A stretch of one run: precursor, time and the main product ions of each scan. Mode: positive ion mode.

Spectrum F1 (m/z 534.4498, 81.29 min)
#mz	Int.
347.374	7
366.982	8
393.279	11
439.268	12
446.388	7
449.295	15
458.370	8
474.258	45
489.535	12
499.312	12
516.360	81
517.283	21
525.506	12
534.456	100

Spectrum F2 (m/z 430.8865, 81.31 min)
#mz	Int.
208.901	10
210.960	5
311.378	6
318.886	52
320.848	100
343.062	4
412.413	3
413.210	3

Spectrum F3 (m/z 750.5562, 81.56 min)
#mz	Int.
361.321	16
364.289	38
365.285	60
366.280	20
390.298	65
412.260	29
609.554	80
651.655	18
652.640	38
665.261	22
706.443	22
707.575	100
732.661	46
733.700	12

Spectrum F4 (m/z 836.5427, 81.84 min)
#mz	Int.
184.052	7
373.229	6
487.419	5
508.395	12
530.512	5
552.347	14
651.688	100
695.657	6
748.894	4
749.662	9
776.864	6
777.680	14
793.495	7
818.756	6

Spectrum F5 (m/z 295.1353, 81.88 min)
#mz	Int.
123.098	6
165.165	7
178.985	8
181.228	9
207.062	6
211.091	8
221.146	6
235.215	18
237.067	24
249.217	13
259.225	16
267.316	9
277.219	100
278.277	11

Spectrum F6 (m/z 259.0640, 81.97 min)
#mz	Int.
137.102	35
147.057	18
156.900	55
159.163	17
199.161	23
201.135	16
203.120	26
213.130	19
213.986	15
215.137	21
217.013	30
230.177	28
240.217	62
241.273	100

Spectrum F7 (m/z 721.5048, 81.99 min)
#mz	Int.
369.375	18
397.254	26
491.312	24
533.428	22
553.313	22
593.256	27
623.545	37
633.383	29
636.000	41
661.574	66
663.271	22
702.617	29
703.630	100
704.661	43

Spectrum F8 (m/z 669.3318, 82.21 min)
#mz	Int.
283.244	65
295.292	31
311.372	100
482.407	20
483.402	16
567.782	17
587.159	29
596.805	15
609.157	27
610.884	56
637.489	18
650.687	65
651.513	59
652.543	24

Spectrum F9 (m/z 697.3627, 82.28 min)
#mz	Int.
311.226	65
323.266	29
510.659	13
555.493	13
573.509	34
599.619	100
635.730	13
636.956	18
637.647	33
649.530	13
661.040	14
678.743	53
679.651	34
680.580	30

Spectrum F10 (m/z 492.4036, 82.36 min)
#mz	Int.
270.230	6
278.237	3
307.366	3
392.362	3
406.924	8
410.167	4
431.506	5
432.306	11
433.414	6
434.402	3
446.492	6
447.346	100
474.340	24
475.472	10

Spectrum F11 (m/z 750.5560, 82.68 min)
#mz	Int.
361.398	18
364.312	44
365.365	54
386.395	17
387.357	19
390.309	100
609.656	87
652.790	17
665.314	30
690.505	21
706.686	19
707.591	70
731.822	24
732.651	64

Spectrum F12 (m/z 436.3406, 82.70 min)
#mz	Int.
210.933	28
304.197	22
322.891	72
324.093	57
324.958	68
326.911	22
349.241	18
351.015	38
374.457	23
376.363	20
378.246	25
391.325	100
418.298	63
419.333	48

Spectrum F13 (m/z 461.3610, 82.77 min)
#mz	Int.
141.086	29
155.065	23
255.127	55
269.148	23
289.205	61
303.212	59
321.214	27
373.296	27
387.154	25
401.291	34
403.205	33
443.403	100
444.271	34
445.398	25

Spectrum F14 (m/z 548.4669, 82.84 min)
#mz	Int.
264.204	75
305.117	17
306.146	10
341.322	18
463.195	11
464.302	9
475.415	33
488.299	12
489.321	9
490.291	16
518.774	14
530.529	100
531.493	39
540.015	35

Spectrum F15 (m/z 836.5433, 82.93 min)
#mz	Int.
184.164	3
443.303	4
444.446	3
552.414	26
580.666	3
629.851	5
648.887	4
651.594	100
691.727	8
695.569	4
738.754	4
749.525	22
777.662	17
818.646	6

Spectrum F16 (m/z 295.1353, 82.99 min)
#mz	Int.
137.144	5
177.211	7
179.162	9
193.046	6
207.203	11
217.092	5
235.105	12
237.167	15
249.202	10
251.143	8
259.206	12
267.196	10
277.261	100
278.315	13

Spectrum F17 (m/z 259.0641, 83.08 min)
#mz	Int.
90.099	55
162.048	22
170.880	41
173.954	22
185.223	23
198.174	17
199.198	53
201.217	30
213.171	67
215.186	56
216.203	23
217.113	87
241.237	100
242.160	35

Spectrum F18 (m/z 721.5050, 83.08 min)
#mz	Int.
132.998	6
184.073	100
185.076	13
203.067	6
221.889	7
237.729	7
246.994	6
263.284	6
333.677	6
426.269	7
436.798	7

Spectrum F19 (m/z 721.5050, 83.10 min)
#mz	Int.
184.077	43
437.363	24
463.356	19
554.040	19
595.315	20
632.587	19
633.805	21
636.296	31
661.375	100
676.992	30
700.881	35
702.796	45
703.516	54
704.571	30

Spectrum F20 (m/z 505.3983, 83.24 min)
#mz	Int.
311.195	8
391.304	7
411.396	11
417.337	13
420.873	10
431.208	10
444.481	8
445.410	23
447.286	12
469.434	11
478.331	10
487.376	72
488.349	19
505.404	100

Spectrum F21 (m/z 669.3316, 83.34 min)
#mz	Int.
283.319	100
311.278	57
312.294	37
441.395	28
481.349	35
536.580	26
571.524	33
581.455	60
608.502	29
609.654	53
611.182	77
650.649	62
651.429	26
652.503	95

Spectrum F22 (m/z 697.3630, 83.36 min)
#mz	Int.
311.367	16
453.248	6
521.620	5
523.361	5
553.463	6
573.640	19
577.538	21
599.577	100
612.080	6
637.520	14
638.954	12
678.670	10
679.715	5
680.422	10

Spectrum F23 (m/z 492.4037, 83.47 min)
#mz	Int.
270.283	5
359.237	5
404.090	5
407.069	12
410.139	4
430.229	4
432.269	24
434.427	10
447.325	100
450.243	7
457.338	5
474.364	38
475.339	9
483.998	3

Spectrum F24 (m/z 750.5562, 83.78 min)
#mz	Int.
184.136	17
364.304	41
365.291	45
387.253	17
390.367	80
609.616	64
627.684	21
652.690	23
665.318	27
689.599	27
692.032	36
692.803	19
707.599	95
732.601	100

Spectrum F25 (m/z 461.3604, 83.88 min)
#mz	Int.
99.129	8
141.106	11
155.104	8
255.160	9
289.102	16
303.133	10
321.210	8
375.922	8
387.283	11
401.247	23
419.312	11
443.313	30
444.300	16
461.365	100

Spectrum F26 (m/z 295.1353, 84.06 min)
#mz	Int.
151.153	7
181.085	6
207.060	12
221.039	5
235.113	11
237.029	19
239.143	6
249.133	7
253.114	6
259.173	20
263.088	7
267.279	8
277.158	100
278.117	16

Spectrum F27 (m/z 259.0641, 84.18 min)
#mz	Int.
147.052	27
156.985	36
159.090	14
175.196	22
185.140	19
213.252	22
215.256	13
216.099	14
217.113	18
230.279	24
231.272	14
240.249	27
241.220	100
242.055	14

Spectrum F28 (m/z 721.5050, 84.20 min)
#mz	Int.
533.576	38
547.435	36
580.582	40
623.634	51
633.551	74
636.297	91
647.471	100
659.517	48
660.883	96
661.851	54
675.533	43
702.881	77
703.793	83
704.737	56

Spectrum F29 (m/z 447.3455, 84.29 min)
#mz	Int.
141.058	47
148.918	5
289.081	100
303.186	2
307.205	19
365.288	2
387.373	3
403.141	2
429.245	16
430.259	4

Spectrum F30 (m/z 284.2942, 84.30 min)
#mz	Int.
114.126	2
136.135	2
142.171	2
163.137	2
164.173	2
178.207	3
199.183	2
213.266	2
248.228	44
249.250	9
265.188	3
266.232	71
267.173	19
284.292	100

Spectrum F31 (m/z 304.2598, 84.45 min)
#mz	Int.
99.013	5
185.099	6
194.064	8
205.213	8
219.080	10
222.279	5
224.164	7
234.063	5
263.100	7
274.093	9
286.154	23
287.072	13
302.151	8
304.262	100

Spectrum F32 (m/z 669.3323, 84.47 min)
#mz	Int.
283.341	50
311.331	100
312.769	20
351.178	20
570.684	37
571.754	25
581.253	20
584.099	30
595.573	32
609.502	44
611.047	91
650.802	25
651.580	48
652.389	92

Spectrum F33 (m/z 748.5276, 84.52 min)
#mz	Int.
184.107	6
364.296	100
385.243	45
605.768	5
607.681	7
649.530	16
650.560	22
663.055	5
687.521	8
688.617	7
704.589	6
705.668	6
729.781	13
730.643	18

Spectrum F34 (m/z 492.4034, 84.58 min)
#mz	Int.
270.286	19
320.328	5
323.347	5
354.901	5
381.293	5
407.135	26
432.230	30
434.216	8
445.777	6
447.353	100
450.302	4
474.416	34
475.475	19
483.862	4

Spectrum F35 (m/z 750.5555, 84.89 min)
#mz	Int.
364.259	44
365.268	45
366.441	23
390.311	79
609.584	80
629.620	20
630.523	19
652.562	51
665.208	49
676.836	36
692.350	33
707.604	100
732.772	36
733.594	20

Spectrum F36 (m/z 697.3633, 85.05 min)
#mz	Int.
311.263	35
312.366	11
441.394	7
459.445	6
573.580	14
577.656	9
599.562	100
619.496	5
623.441	9
636.993	8
639.218	6
678.680	13
679.532	11
680.455	23

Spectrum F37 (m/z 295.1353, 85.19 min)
#mz	Int.
137.016	7
149.138	7
179.081	8
205.198	6
207.072	7
219.083	9
221.146	8
233.172	5
235.080	10
237.122	19
249.069	9
259.265	5
277.161	100
278.117	6

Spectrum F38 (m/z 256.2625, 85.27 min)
#mz	Int.
88.080	3
102.106	4
138.178	2
139.113	2
158.159	2
193.118	2
196.141	3
197.148	3
211.255	2
214.211	6
219.193	2
238.198	15
239.128	14
256.265	100

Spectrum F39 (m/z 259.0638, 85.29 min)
#mz	Int.
98.086	12
139.031	15
157.114	12
175.959	8
185.022	26
191.145	15
199.133	100
213.137	66
217.010	72
228.964	9
230.270	30
231.202	39
241.235	68
242.193	20

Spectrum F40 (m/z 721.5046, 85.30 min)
#mz	Int.
99.058	7
109.109	7
184.073	100
185.078	11
240.263	7
253.873	6
282.010	7
311.977	7
386.268	7
395.437	7
539.343	7
574.833	7
620.891	7
657.042	8

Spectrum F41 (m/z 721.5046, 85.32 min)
#mz	Int.
464.474	22
573.588	21
580.944	27
593.452	22
618.730	21
623.528	31
639.465	30
644.101	28
645.294	25
661.507	100
676.236	29
702.898	45
703.628	76
704.433	42

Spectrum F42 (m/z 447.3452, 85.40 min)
#mz	Int.
141.146	54
149.040	3
289.079	100
307.173	26
309.208	3
387.169	6
411.307	3
413.260	2
429.360	14
430.351	4

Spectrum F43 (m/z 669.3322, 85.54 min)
#mz	Int.
283.313	87
295.266	41
313.231	25
529.553	27
550.179	29
551.104	26
566.785	31
595.399	41
609.500	71
610.935	85
621.376	28
650.678	30
651.492	70
652.383	100

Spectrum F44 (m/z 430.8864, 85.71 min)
#mz	Int.
208.863	12
210.984	7
311.317	7
318.876	46
320.915	100
343.114	3
370.178	2
412.425	3
413.330	3

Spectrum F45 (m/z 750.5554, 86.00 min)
#mz	Int.
361.393	19
364.353	32
365.237	36
385.284	21
386.299	20
387.383	22
390.371	79
607.281	13
609.588	100
652.647	19
689.694	20
690.600	13
707.588	93
732.568	56

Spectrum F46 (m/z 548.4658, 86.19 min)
#mz	Int.
264.245	33
282.046	7
306.191	9
341.396	11
436.240	8
460.446	6
464.094	7
475.436	33
488.348	14
505.193	8
518.725	9
530.550	100
531.499	39
539.999	20

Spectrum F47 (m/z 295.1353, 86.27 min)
#mz	Int.
123.122	5
125.059	6
137.068	7
181.055	6
193.188	5
207.076	13
235.202	14
237.103	13
249.198	14
253.157	10
263.284	6
267.208	5
277.200	100
278.145	9

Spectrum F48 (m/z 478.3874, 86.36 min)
#mz	Int.
391.011	18
393.148	21
397.170	14
400.402	9
418.283	34
419.218	19
420.320	8
421.182	11
433.323	11
436.428	8
443.305	10
460.363	35
461.359	32
478.393	100

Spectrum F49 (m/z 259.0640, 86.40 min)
#mz	Int.
155.082	25
157.157	65
159.058	17
176.998	24
196.073	21
199.138	50
200.152	19
201.057	17
203.027	43
213.072	55
217.023	55
223.273	30
241.207	100
242.096	45

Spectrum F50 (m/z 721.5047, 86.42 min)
#mz	Int.
521.439	29
580.475	28
623.464	27
635.961	29
647.514	49
658.451	24
661.276	91
663.397	36
673.607	32
676.693	30
694.796	20
702.767	23
703.572	100
704.571	24

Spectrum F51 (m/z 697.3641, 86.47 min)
#mz	Int.
311.365	49
323.344	12
340.286	13
573.677	23
577.593	22
599.614	100
600.302	10
612.387	8
623.728	7
637.305	18
661.512	7
678.808	16
679.505	12
680.479	12

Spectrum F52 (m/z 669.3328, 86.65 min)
#mz	Int.
283.216	41
311.297	100
312.283	24
397.418	25
499.072	22
535.161	31
550.905	39
570.550	25
584.210	37
609.294	59
611.018	82
650.547	96
651.520	99
652.455	35

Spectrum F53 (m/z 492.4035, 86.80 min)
#mz	Int.
270.328	10
359.097	4
394.325	4
403.286	4
405.005	4
406.335	3
407.048	14
409.942	4
432.207	14
434.376	5
446.273	6
447.341	100
474.293	44
475.350	5

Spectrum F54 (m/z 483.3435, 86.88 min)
#mz	Int.
227.104	45
237.183	28
295.075	34
311.091	31
329.153	55
381.285	41
395.254	27
409.221	57
423.297	100
425.125	68
438.864	54
464.121	26
465.372	82
466.447	87

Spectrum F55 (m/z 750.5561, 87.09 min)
#mz	Int.
361.201	31
364.230	52
365.400	22
366.394	29
390.276	80
609.598	85
633.003	19
651.617	49
652.602	35
676.533	20
690.521	29
692.546	22
707.565	100
732.629	62

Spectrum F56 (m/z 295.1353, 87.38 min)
#mz	Int.
123.022	7
124.951	5
169.209	5
177.118	5
221.049	11
233.132	5
235.096	12
237.240	16
249.096	7
253.199	8
259.240	12
267.170	9
277.180	100
278.143	25

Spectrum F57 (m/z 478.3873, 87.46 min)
#mz	Int.
219.061	8
329.152	7
391.207	8
393.199	20
394.007	7
415.235	8
417.093	7
419.344	11
420.154	11
433.530	7
449.405	11
460.414	64
461.250	30
478.391	100

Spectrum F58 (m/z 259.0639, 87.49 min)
#mz	Int.
135.073	13
156.997	63
171.111	25
173.082	18
189.076	20
199.095	100
203.169	30
205.156	12
213.217	55
217.051	44
225.171	22
227.106	18
241.163	98
242.256	23

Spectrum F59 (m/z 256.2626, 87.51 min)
#mz	Int.
102.132	18
123.104	16
153.110	13
196.211	27
197.067	12
198.091	16
199.994	11
210.089	17
214.229	11
220.024	11
224.239	10
237.143	26
238.188	100
239.201	59

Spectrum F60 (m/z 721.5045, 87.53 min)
#mz	Int.
184.045	28
445.388	20
535.960	29
580.618	34
623.608	56
636.130	100
647.592	22
661.532	72
663.551	44
675.746	26
685.174	37
691.533	31
702.804	38
704.719	53

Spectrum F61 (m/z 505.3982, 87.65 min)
#mz	Int.
285.093	4
403.321	5
417.120	9
420.169	8
420.956	7
429.157	7
431.128	8
445.207	23
447.284	24
459.793	6
478.351	7
487.413	64
488.447	12
505.395	100

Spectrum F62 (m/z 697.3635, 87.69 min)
#mz	Int.
311.198	33
323.253	7
339.995	14
409.163	6
573.561	14
577.911	6
595.217	6
599.585	100
637.466	13
639.248	12
677.034	9
678.746	10
679.612	17
680.642	14

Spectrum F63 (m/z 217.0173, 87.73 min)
#mz	Int.
111.097	13
115.028	7
143.088	5
145.125	6
147.049	9
155.033	31
156.934	62
157.989	6
173.095	7
174.940	10
182.033	10
189.172	11
199.142	100
200.005	34

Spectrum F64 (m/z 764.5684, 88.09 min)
#mz	Int.
184.073	4
579.674	5
623.588	100
704.487	3
706.908	6
746.486	5
747.592	2

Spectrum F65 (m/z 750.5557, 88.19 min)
#mz	Int.
361.390	32
364.330	40
366.332	22
390.273	100
609.622	77
652.690	46
662.526	16
665.239	35
676.726	25
689.602	23
690.713	34
692.155	26
707.627	60
732.381	65

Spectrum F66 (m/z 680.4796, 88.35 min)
#mz	Int.
423.918	13
536.329	13
595.211	30
598.311	22
607.628	13
613.469	13
620.500	36
622.353	32
624.527	79
634.745	13
638.179	15
661.810	18
662.499	100
663.343	19

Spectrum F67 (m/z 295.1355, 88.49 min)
#mz	Int.
123.086	9
137.021	8
149.186	6
177.119	9
179.046	9
207.121	19
219.051	6
234.183	7
235.163	18
237.053	33
253.129	7
259.233	11
277.179	100
278.144	11

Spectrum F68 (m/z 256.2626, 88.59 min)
#mz	Int.
102.047	13
143.056	12
151.160	12
174.058	14
196.031	59
200.084	27
209.096	10
210.164	19
213.028	45
213.983	22
220.084	16
227.900	24
238.257	90
239.093	100

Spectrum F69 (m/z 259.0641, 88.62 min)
#mz	Int.
90.083	10
151.032	12
156.940	25
175.169	17
177.131	25
199.084	59
201.176	11
202.157	15
215.017	17
216.094	10
216.971	40
230.158	15
241.060	100
242.226	29

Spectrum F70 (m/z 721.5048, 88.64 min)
#mz	Int.
184.001	17
269.226	20
575.413	22
595.590	19
623.630	35
633.748	20
647.600	26
661.393	100
663.025	17
663.668	21
665.943	16
685.301	21
703.584	59
704.648	34

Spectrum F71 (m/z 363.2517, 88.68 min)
#mz	Int.
148.980	17
195.103	14
247.066	100
265.190	22
278.047	9
281.076	7
303.180	33
305.055	18
307.171	9
319.170	6
322.044	9
336.316	8
345.180	38
346.029	11

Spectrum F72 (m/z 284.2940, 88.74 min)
#mz	Int.
128.048	2
142.137	4
157.194	3
164.182	3
166.209	2
185.159	3
192.214	3
226.166	3
227.217	3
247.265	3
248.244	53
249.253	12
266.236	100
267.306	21

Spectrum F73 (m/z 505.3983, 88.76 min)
#mz	Int.
389.460	9
391.294	10
417.418	15
421.063	8
423.165	12
431.342	9
445.269	63
447.314	21
459.482	11
461.455	20
470.442	9
478.147	14
487.309	100
488.118	19

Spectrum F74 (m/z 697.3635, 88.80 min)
#mz	Int.
311.360	20
313.380	5
340.093	5
482.408	7
573.597	11
577.703	21
581.484	12
599.589	100
609.508	7
637.276	19
661.531	6
678.777	10
679.521	18
680.501	22

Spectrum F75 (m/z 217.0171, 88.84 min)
#mz	Int.
128.997	14
135.115	10
156.025	7
157.093	53
157.949	15
173.055	73
175.020	31
176.096	5
181.056	15
189.166	8
199.091	100
200.050	15

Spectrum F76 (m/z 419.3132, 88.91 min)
#mz	Int.
127.080	66
149.062	14
265.278	12
269.012	10
275.116	100
293.197	31
317.210	6
333.971	7
345.252	8
359.179	14
361.162	24
373.347	7
401.337	56
402.265	20

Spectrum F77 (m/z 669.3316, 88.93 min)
#mz	Int.
283.247	100
295.278	20
309.137	20
311.295	92
312.361	23
411.719	21
551.212	21
567.420	15
571.735	27
584.448	37
609.215	52
610.648	44
651.066	51
651.700	18

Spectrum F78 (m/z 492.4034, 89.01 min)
#mz	Int.
270.214	17
292.180	6
362.317	5
407.152	8
432.287	13
434.359	10
447.331	100
448.269	9
449.428	8
456.323	10
474.394	47
475.361	14
483.652	10
492.410	87

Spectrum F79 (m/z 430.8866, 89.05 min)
#mz	Int.
208.896	12
210.993	5
311.345	7
318.921	47
320.878	100
343.100	3
413.394	7

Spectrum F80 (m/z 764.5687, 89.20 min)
#mz	Int.
183.948	3
579.585	3
623.515	100
704.725	2
706.970	3
746.725	3
747.739	3

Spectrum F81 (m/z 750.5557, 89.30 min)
#mz	Int.
361.248	34
364.212	48
365.302	30
390.311	83
586.039	22
609.645	100
627.750	26
645.863	19
651.752	28
652.701	77
665.343	53
690.531	45
707.582	86
732.547	80

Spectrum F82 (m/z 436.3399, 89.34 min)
#mz	Int.
209.966	13
271.917	17
321.017	18
322.945	83
324.018	43
324.899	21
325.955	19
377.852	30
391.241	100
401.328	12
404.391	14
409.074	14
418.239	61
419.175	26

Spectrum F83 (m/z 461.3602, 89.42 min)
#mz	Int.
141.139	19
155.111	29
255.155	26
269.122	40
289.133	77
303.283	24
373.358	18
387.307	44
401.214	57
403.290	42
416.396	18
442.824	25
443.529	100
444.362	28

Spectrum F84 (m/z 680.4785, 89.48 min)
#mz	Int.
311.370	19
486.123	15
511.552	15
571.530	18
595.156	34
595.770	19
597.520	13
606.274	15
622.049	14
624.458	39
628.441	13
645.991	15
662.369	100
663.580	30

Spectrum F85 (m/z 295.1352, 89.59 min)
#mz	Int.
123.077	9
157.054	9
177.080	11
179.151	8
193.149	12
207.087	16
221.172	10
235.071	23
237.100	31
249.119	16
253.111	20
259.314	8
277.156	100
278.278	14

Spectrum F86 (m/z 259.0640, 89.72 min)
#mz	Int.
151.187	14
156.821	39
163.094	19
171.132	14
175.170	34
185.085	44
199.201	100
203.043	14
213.199	69
215.114	15
230.145	42
240.158	68
241.188	84
242.174	26

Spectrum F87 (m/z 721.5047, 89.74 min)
#mz	Int.
399.366	23
438.333	22
501.417	22
517.269	21
551.459	22
559.360	21
623.570	28
635.639	30
636.564	31
647.481	19
661.456	36
702.483	28
703.659	100
704.615	22

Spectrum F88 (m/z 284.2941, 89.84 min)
#mz	Int.
128.126	2
143.182	2
163.139	2
178.131	3
182.182	2
184.222	3
199.173	3
213.256	2
227.275	4
247.251	2
248.204	52
249.250	18
266.237	100
267.242	21

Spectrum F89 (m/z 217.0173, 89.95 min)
#mz	Int.
114.094	13
115.131	16
129.082	9
143.087	11
149.152	10
155.109	49
157.128	81
158.073	13
160.134	7
161.100	18
173.124	23
179.106	16
199.214	100
200.257	10

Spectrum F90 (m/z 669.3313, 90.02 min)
#mz	Int.
283.291	100
295.234	34
311.372	82
312.370	53
455.325	23
567.292	27
584.095	65
609.610	89
611.002	43
613.386	28
626.953	27
650.774	63
651.580	53
652.344	58

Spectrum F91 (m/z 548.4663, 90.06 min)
#mz	Int.
305.171	26
341.332	19
418.337	9
435.820	17
463.148	24
471.462	10
475.572	39
488.361	30
489.305	12
490.374	15
529.698	16
530.534	100
531.509	60
539.937	36

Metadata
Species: Mus musculus
Mass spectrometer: LTQ Orbitrap Velos
Sample: extract: MPLEx chloroform/methanol, lipid phase; material: brain cortex; strain: C57BL/6J; time: 2 days; treatment: wild-type West Nile virus; method: LC-MS/MS lipidomics, positive mode, C18 150 mm
Title: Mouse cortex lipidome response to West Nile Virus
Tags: omics, lipidomics, WNV
